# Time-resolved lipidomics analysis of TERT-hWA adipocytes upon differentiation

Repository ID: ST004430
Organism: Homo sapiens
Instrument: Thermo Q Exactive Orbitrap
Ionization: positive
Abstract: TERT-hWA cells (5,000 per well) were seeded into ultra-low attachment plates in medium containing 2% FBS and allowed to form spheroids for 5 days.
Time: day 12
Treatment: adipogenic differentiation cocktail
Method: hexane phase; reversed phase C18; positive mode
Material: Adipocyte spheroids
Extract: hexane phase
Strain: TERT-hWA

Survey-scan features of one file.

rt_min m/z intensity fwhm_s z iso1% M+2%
14.24 409.3725 4.9e4 40 - - -
14.24 332.3315 4.5e4 43 - - -
14.29 785.5487 4.2e5 13 1 59 -
14.29 746.5429 3.9e5 14 1 48 -
14.29 801.5234 3.3e5 13 1 57 -
14.29 751.4985 2.4e5 11 1 46 -
14.29 544.4746 1.3e5 11 - - -
14.29 317.1153 1.3e5 62 - - -
14.29 828.6219 7.2e4 16 - - -
14.29 346.0099 4.7e4 35 - - -
14.33 429.2409 3.6e5 57 1 29 -
14.33 376.0604 5.6e4 59 - - -
14.33 465.3779 5.4e4 48 - - -
14.33 536.8037 5.4e4 51 - - -
14.33 408.9177 5.1e4 67 - - -
14.33 312.2532 4.3e4 30 - - -
14.38 553.4604 2.5e5 59 1 39 -
14.38 529.4629 7.8e4 16 - - -
14.38 727.5309 7.4e4 16 - - -
14.38 469.3297 7.3e4 121 - - -
14.42 873.5440 3.4e5 13 1 62 -
14.42 896.6201 2.2e5 13 1 66 -
14.42 823.5334 1.9e5 11 1 62 -
14.42 830.6372 1.6e5 16 - - -
14.42 720.6147 1.3e5 13 - - -
14.42 725.5704 8.5e4 11 - - -
14.42 784.6447 6.1e4 11 - - -
14.42 495.8348 5.0e4 40 - - -
14.47 689.5126 2.0e5 21 1 44 -
14.47 351.0997 1.6e5 62 - - -
14.47 851.5620 1.0e5 11 - - -
14.47 415.2727 5.8e4 107 - - -
14.51 606.7878 4.2e4 19 - - -
14.56 761.5502 2.2e5 13 - - -
14.56 642.5681 1.1e5 54 1 46 -
14.56 884.6812 7.6e4 27 - - -
14.56 763.5561 6.5e4 24 - - -
14.56 252.9976 5.0e4 24 - - -
14.56 269.1364 4.7e4 35 - - -
14.60 547.4733 1.7e5 16 - - -
14.60 819.7091 1.6e5 11 1 72 -
14.60 450.3582 4.4e4 30 - - -
14.65 863.6760 1.1e5 89 1 66 -
14.65 521.4578 5.8e4 19 - - -
14.69 858.7193 8.5e4 129 - - -
14.69 822.7181 7.0e4 54 - - -
14.69 329.2302 5.3e4 46 - - -
14.69 313.1622 4.4e4 13 - - -
14.69 301.1622 4.1e4 19 - - -
14.73 831.6478 1.7e5 27 1 55 -
14.73 799.6436 1.2e5 19 1 54 -
14.73 795.6923 7.3e4 16 - - -
14.73 322.2228 4.3e4 30 - - -
14.78 855.6477 2.4e5 32 1 52 -
14.78 446.8883 7.3e4 516 - - -
14.78 789.6578 6.1e4 16 - - -
14.78 348.9906 5.6e4 40 - - -
14.78 349.0605 4.9e4 38 - - -
14.82 782.6874 1.3e5 19 - - -
14.82 640.5890 8.1e4 11 - - -
14.82 567.3220 7.7e4 121 - - -
14.82 470.8130 5.3e4 40 - - -
14.82 281.1653 4.9e4 43 - - -
14.82 252.2173 4.2e4 11 - - -
14.87 881.6605 1.3e5 32 1 58 -
14.87 787.6418 1.2e5 16 - - -
14.87 694.7191 1.2e5 19 - - -
14.87 758.6296 1.1e5 27 - - -
14.87 889.6909 9.1e4 54 1 62 -
14.87 737.5733 8.9e4 16 - - -
14.87 733.6178 6.6e4 13 - - -
14.87 350.9875 5.3e4 46 - - -
14.87 792.7089 4.9e4 13 - - -
14.87 303.2898 4.0e4 19 - - -
14.91 336.1290 9.2e4 177 - - -
14.91 768.6707 5.7e4 13 - - -
14.91 499.9055 5.0e4 37 - - -
14.91 912.7692 4.2e4 19 - - -
14.96 619.5285 1.2e5 13 - - -
14.96 829.6312 6.8e4 32 - - -
14.96 896.7974 6.4e4 346 - - -
14.96 272.2223 5.0e4 21 - - -
15.00 614.5729 1.2e5 11 - - -
15.00 261.2427 5.8e4 333 - - -
15.00 514.8764 5.3e4 51 - - -
15.05 738.6592 4.2e5 27 1 46 -
15.05 409.3313 3.7e5 21 - - -
15.05 549.4876 2.7e5 13 1 39 -
15.05 411.3468 1.9e5 13 - - -
15.05 1077.8317 1.7e5 27 1 73 -
15.05 849.5448 1.5e5 11 - - -
15.05 745.5131 1.3e5 21 - - -
15.05 367.2268 1.3e5 11 - - -
15.05 823.5262 1.2e5 32 - - -
15.05 821.6474 1.0e5 24 - - -
15.05 665.5721 9.4e4 19 - - -
15.05 853.6902 9.2e4 35 - - -
15.05 798.6831 8.5e4 16 - - -
15.05 884.7355 7.7e4 48 - - -
15.05 849.7372 7.4e4 38 - - -
